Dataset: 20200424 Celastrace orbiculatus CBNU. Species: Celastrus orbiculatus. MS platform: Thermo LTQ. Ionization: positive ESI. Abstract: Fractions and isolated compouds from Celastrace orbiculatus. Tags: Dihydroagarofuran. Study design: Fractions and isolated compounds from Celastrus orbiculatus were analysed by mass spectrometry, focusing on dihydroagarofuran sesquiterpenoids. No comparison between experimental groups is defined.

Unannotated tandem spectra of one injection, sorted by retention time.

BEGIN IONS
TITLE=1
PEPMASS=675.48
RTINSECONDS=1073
657.53 100
639.60 26
449.35 14
621.50 13
461.48 9
515.47 8
265.19 3
497.46 3
405.45 3
431.33 2
447.45 2
331.32 2
435.34 2
613.55 2
603.66 1
349.35 1
387.46 1
469.35 1
305.20 1
443.49 1
END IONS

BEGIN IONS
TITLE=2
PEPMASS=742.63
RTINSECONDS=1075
675.50 100
657.53 92
449.34 27
639.54 14
683.71 11
461.39 7
689.47 6
724.66 4
621.62 3
693.61 3
407.35 3
707.45 2
699.66 2
351.45 2
531.26 1
447.41 1
389.43 1
671.48 1
683.10 1
431.23 1
349.17 1
405.41 1
429.38 1
END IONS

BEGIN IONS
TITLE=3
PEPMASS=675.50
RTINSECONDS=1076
657.61 100
639.61 27
461.44 12
621.59 12
449.31 8
515.52 5
265.19 5
497.45 3
487.40 3
405.24 3
387.24 2
513.32 2
331.24 2
603.62 2
531.45 1
377.62 1
END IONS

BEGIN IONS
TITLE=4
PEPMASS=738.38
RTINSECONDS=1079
685.66 100
667.56 53
703.49 25
649.73 16
607.58 10
625.68 9
641.58 7
720.38 7
685.04 6
393.40 6
391.28 5
639.68 3
623.48 3
581.55 2
643.40 2
595.52 2
409.41 2
609.67 2
627.75 2
689.63 2
563.46 2
375.28 2
738.65 2
541.50 2
721.23 2
659.55 1
569.52 1
557.65 1
613.46 1
599.53 1
275.25 1
567.47 1
531.62 1
702.42 1
585.60 1
693.11 1
END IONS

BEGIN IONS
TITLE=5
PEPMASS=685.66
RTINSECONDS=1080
667.66 100
625.53 74
391.29 43
649.74 39
393.32 22
607.64 22
409.39 15
275.37 13
639.66 10
277.24 10
597.56 8
569.57 8
571.50 7
557.53 7
533.60 7
515.65 5
613.77 4
461.52 4
291.13 4
441.45 4
553.66 4
373.41 4
551.80 4
357.60 4
337.21 4
303.51 4
407.37 3
531.80 3
631.58 3
655.73 3
609.35 3
325.35 3
377.33 3
623.67 3
629.66 3
601.41 3
END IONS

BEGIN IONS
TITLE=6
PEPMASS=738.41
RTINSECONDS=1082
685.61 100
667.58 62
703.64 30
649.63 15
625.53 9
607.65 8
391.28 7
641.66 7
393.37 5
702.96 4
623.56 3
627.65 3
557.61 3
720.64 2
639.57 2
643.66 2
738.70 2
609.67 2
373.28 2
659.65 2
649.02 2
275.34 2
545.43 2
407.49 2
409.46 1
595.50 1
671.35 1
583.54 1
555.55 1
581.56 1
589.66 1
569.36 1
719.96 1
375.40 1
347.30 1
543.69 1
END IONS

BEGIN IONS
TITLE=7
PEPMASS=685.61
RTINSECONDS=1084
667.63 100
625.64 81
391.31 44
393.29 34
649.66 28
275.32 25
607.57 18
409.43 13
533.58 10
569.63 10
557.56 9
589.64 9
639.45 8
555.63 8
551.48 7
515.60 7
641.61 7
375.38 6
257.24 5
349.44 4
583.54 4
571.55 4
613.62 4
531.58 4
377.27 4
563.64 4
259.25 3
503.47 3
293.36 3
561.52 3
581.83 3
373.36 3
313.24 3
239.26 3
523.65 3
417.66 3
END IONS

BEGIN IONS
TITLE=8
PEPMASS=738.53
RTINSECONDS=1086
685.55 100
667.68 64
703.50 29
649.58 17
625.58 11
393.42 10
607.64 8
391.43 7
641.53 6
557.62 4
623.57 4
627.67 4
609.61 3
643.59 3
659.59 3
563.53 2
720.50 2
613.68 2
373.30 2
569.56 2
375.48 2
603.33 2
409.43 2
589.61 2
545.52 1
571.54 1
567.57 1
275.29 1
581.65 1
601.56 1
721.45 1
583.61 1
277.31 1
559.46 1
555.62 1
645.56 1
END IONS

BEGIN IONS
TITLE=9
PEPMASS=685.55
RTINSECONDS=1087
667.67 100
625.68 96
607.61 44
393.44 41
391.28 32
649.64 21
409.51 18
275.29 16
313.40 11
641.72 10
589.59 7
375.43 7
389.39 6
407.31 6
557.60 6
257.35 5
467.10 5
515.72 4
627.89 4
551.59 4
245.16 4
569.60 3
517.67 3
259.42 3
509.67 3
349.48 3
379.42 3
595.22 3
639.50 3
533.71 3
629.40 3
643.76 3
315.21 3
471.34 3
553.68 3
511.37 2
END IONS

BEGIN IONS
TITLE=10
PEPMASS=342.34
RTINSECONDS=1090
103.94 100
324.21 100
325.35 18
238.97 14
221.04 6
179.08 5
297.03 4
342.05 4
176.08 4
333.07 3
195.51 3
137.17 3
260.13 3
123.05 3
258.21 2
216.11 2
300.86 2
328.38 2
139.07 2
235.08 2
109.75 2
END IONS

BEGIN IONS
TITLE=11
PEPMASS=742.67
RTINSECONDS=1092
675.50 100
657.50 89
449.35 19
639.60 14
461.48 8
683.67 5
689.66 3
621.49 3
349.22 2
724.57 2
707.61 2
407.39 2
531.30 2
706.97 2
447.44 1
671.67 1
443.40 1
481.30 1
699.70 1
693.62 1
533.58 1
END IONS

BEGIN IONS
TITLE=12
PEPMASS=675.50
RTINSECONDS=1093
657.60 100
639.60 24
621.61 10
449.40 10
461.42 9
515.45 8
265.21 5
531.33 3
405.40 3
603.55 3
497.42 2
349.16 2
447.31 2
585.58 2
487.57 2
319.16 2
451.46 2
253.26 1
443.34 1
387.36 1
495.48 1
END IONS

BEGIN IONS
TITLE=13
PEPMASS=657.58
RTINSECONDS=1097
639.55 100
621.52 14
451.48 14
443.36 12
613.55 10
449.32 10
425.27 8
603.31 7
595.57 6
565.59 6
523.67 6
305.19 5
331.25 5
469.25 5
513.35 5
307.31 4
261.32 4
249.30 4
263.09 3
597.63 3
357.42 3
313.25 3
189.22 3
187.13 3
515.47 3
273.12 3
269.08 3
501.69 2
497.49 2
215.25 2
461.51 2
229.17 2
207.00 2
577.22 2
286.99 2
359.37 2
END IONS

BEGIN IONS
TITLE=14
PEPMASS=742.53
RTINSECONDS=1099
675.49 100
657.49 78
449.32 16
639.56 14
461.45 7
689.55 3
707.48 3
621.63 2
407.25 2
349.28 2
531.30 2
693.53 2
447.46 2
671.51 1
724.52 1
429.37 1
END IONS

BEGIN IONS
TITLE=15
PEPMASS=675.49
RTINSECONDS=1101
657.51 100
639.52 29
621.64 13
449.42 12
461.47 12
515.37 7
265.27 6
405.28 4
603.46 3
349.30 2
443.54 2
469.39 2
331.26 2
431.49 2
321.18 2
513.46 2
497.46 2
487.40 1
495.45 1
387.33 1
389.31 1
531.39 1
313.38 1
447.47 1
END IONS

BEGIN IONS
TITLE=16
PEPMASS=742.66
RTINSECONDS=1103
675.50 100
657.60 80
449.38 18
639.56 14
461.31 5
707.49 3
689.57 3
621.60 3
693.61 2
724.66 2
683.73 1
389.41 1
447.36 1
407.36 1
349.39 1
531.40 1
706.87 1
405.36 1
END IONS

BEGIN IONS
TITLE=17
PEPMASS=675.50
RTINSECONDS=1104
657.55 100
639.60 33
449.28 10
621.59 10
461.45 10
405.37 6
515.48 5
265.21 5
331.43 2
497.46 2
487.56 2
387.42 2
495.64 2
349.29 2
469.54 2
253.25 1
413.33 1
433.39 1
443.50 1
287.09 1
END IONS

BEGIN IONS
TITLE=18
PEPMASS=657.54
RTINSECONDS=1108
639.57 100
621.58 26
449.40 15
443.42 11
425.39 10
595.56 8
283.28 7
513.49 5
583.51 5
585.60 4
603.32 4
333.20 4
307.30 4
347.24 4
389.46 3
419.63 3
547.38 3
331.31 3
373.11 3
247.08 3
613.72 3
469.63 2
487.41 2
429.45 2
565.57 2
341.47 2
413.16 2
477.55 2
291.31 2
451.34 2
375.35 2
395.60 2
305.14 2
218.98 2
241.34 2
367.15 2
END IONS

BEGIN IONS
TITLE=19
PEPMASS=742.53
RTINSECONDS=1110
675.50 100
657.49 79
449.42 16
639.64 13
461.42 5
689.52 4
621.59 3
707.61 3
683.65 3
407.39 2
349.31 2
724.61 2
693.50 2
531.48 1
447.37 1
367.32 1
487.47 1
END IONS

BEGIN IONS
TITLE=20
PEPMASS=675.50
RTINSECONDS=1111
657.60 100
639.59 28
621.67 10
449.41 10
461.42 8
515.44 6
405.34 5
265.10 4
431.38 4
603.53 2
497.39 2
513.32 2
349.38 2
487.47 2
495.39 2
321.33 2
387.32 2
531.50 2
443.42 1
479.38 1
447.42 1
331.20 1
END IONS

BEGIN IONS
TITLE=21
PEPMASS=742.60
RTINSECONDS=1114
675.47 100
657.53 79
449.40 15
639.59 12
461.46 6
689.48 5
707.36 4
621.50 3
693.52 2
531.30 2
724.61 2
407.34 2
349.26 2
683.59 1
487.35 1
603.65 1
447.38 1
END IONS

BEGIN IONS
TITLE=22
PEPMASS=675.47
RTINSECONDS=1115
657.55 100
639.57 25
621.57 10
449.39 9
515.52 8
461.41 7
265.22 6
497.35 4
405.42 3
603.58 2
431.37 2
407.46 2
487.47 2
479.51 1
331.29 1
585.62 1
429.55 1
531.49 1
303.41 1
387.27 1
349.33 1
513.44 1
END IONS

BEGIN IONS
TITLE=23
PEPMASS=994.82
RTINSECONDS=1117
657.55 100
927.70 94
639.58 87
909.71 71
713.59 46
449.41 45
621.54 44
945.77 10
515.46 10
603.51 7
443.49 7
431.36 6
595.57 6
429.41 5
671.59 5
531.43 5
513.47 5
891.71 5
425.38 4
731.64 4
331.31 3
653.61 3
387.26 3
497.43 3
405.39 3
413.35 3
601.37 3
689.58 2
699.76 2
976.90 2
411.41 2
469.35 2
389.38 2
533.24 2
559.61 2
371.33 2
END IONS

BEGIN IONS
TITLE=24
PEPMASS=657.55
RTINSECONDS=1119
639.66 100
621.55 22
595.49 10
603.68 9
425.40 9
469.42 8
429.38 8
443.55 7
449.31 7
331.27 6
411.61 6
513.50 6
613.58 5
451.41 5
497.55 5
313.37 5
515.27 4
565.46 4
531.31 3
543.44 3
343.45 3
225.04 3
369.56 3
479.64 3
577.71 3
387.29 3
431.25 3
279.25 2
579.82 2
341.33 2
323.24 2
329.11 2
453.67 2
483.51 2
307.56 2
207.05 2
END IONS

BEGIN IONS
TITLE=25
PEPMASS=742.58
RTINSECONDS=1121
675.51 100
657.52 74
449.38 15
639.52 10
689.48 5
461.46 4
707.34 4
407.29 2
621.61 2
349.27 2
447.44 1
531.36 1
487.52 1
671.53 1
END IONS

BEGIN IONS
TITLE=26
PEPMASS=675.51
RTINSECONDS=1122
657.63 100
639.57 34
449.45 11
621.65 10
461.41 8
515.50 6
265.26 5
603.56 5
405.40 5
349.23 2
497.49 2
431.31 2
331.27 2
513.45 2
487.51 2
477.47 1
479.32 1
469.36 1
425.51 1
495.40 1
531.40 1
253.31 1
447.59 1
321.40 1
END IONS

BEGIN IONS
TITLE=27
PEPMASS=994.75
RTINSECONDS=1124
657.56 100
927.75 88
639.53 85
909.71 65
449.36 46
713.59 44
621.59 37
945.68 11
515.48 10
603.59 8
429.48 7
497.53 6
443.45 6
595.62 6
891.74 6
431.25 5
425.35 5
331.29 4
601.47 4
671.59 4
513.50 4
413.41 4
531.55 4
577.64 3
389.29 3
731.63 3
689.62 2
451.54 2
405.42 2
371.35 2
469.43 2
653.71 2
585.52 2
613.69 2
387.34 2
411.34 2
END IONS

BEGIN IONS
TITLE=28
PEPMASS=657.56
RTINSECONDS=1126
639.57 100
621.62 28
595.66 11
613.57 11
429.54 9
513.47 9
425.49 8
531.52 7
603.44 5
487.44 4
447.34 4
229.32 4
443.44 4
319.21 4
225.06 4
445.37 4
469.51 3
407.32 3
449.32 3
301.43 3
515.28 3
291.38 3
329.34 3
325.24 3
263.22 3
251.14 3
411.26 3
389.48 3
203.19 3
431.44 2
555.35 2
347.38 2
307.26 2
305.13 2
451.43 2
359.46 2
END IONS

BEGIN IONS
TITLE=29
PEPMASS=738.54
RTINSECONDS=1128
685.66 100
667.59 28
703.50 11
625.60 7
559.53 7
649.66 6
587.51 5
607.66 5
531.52 4
643.67 4
589.59 2
571.60 2
377.34 2
425.43 2
489.51 2
549.53 2
569.52 2
547.44 2
639.57 2
527.55 1
407.27 1
499.51 1
605.47 1
END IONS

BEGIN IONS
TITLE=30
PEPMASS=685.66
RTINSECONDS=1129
667.60 100
625.58 85
607.62 24
569.55 19
649.63 16
407.39 16
551.59 16
291.29 14
377.33 13
533.58 9
589.48 6
597.59 6
515.56 5
543.53 4
389.36 4
273.24 3
599.69 3
587.46 3
255.21 3
657.67 2
487.57 2
409.39 2
513.42 2
397.39 2
335.48 2
561.64 2
309.29 2
571.64 2
349.39 2
557.49 2
347.34 2
613.59 2
339.38 2
317.20 2
643.55 2
611.33 2
END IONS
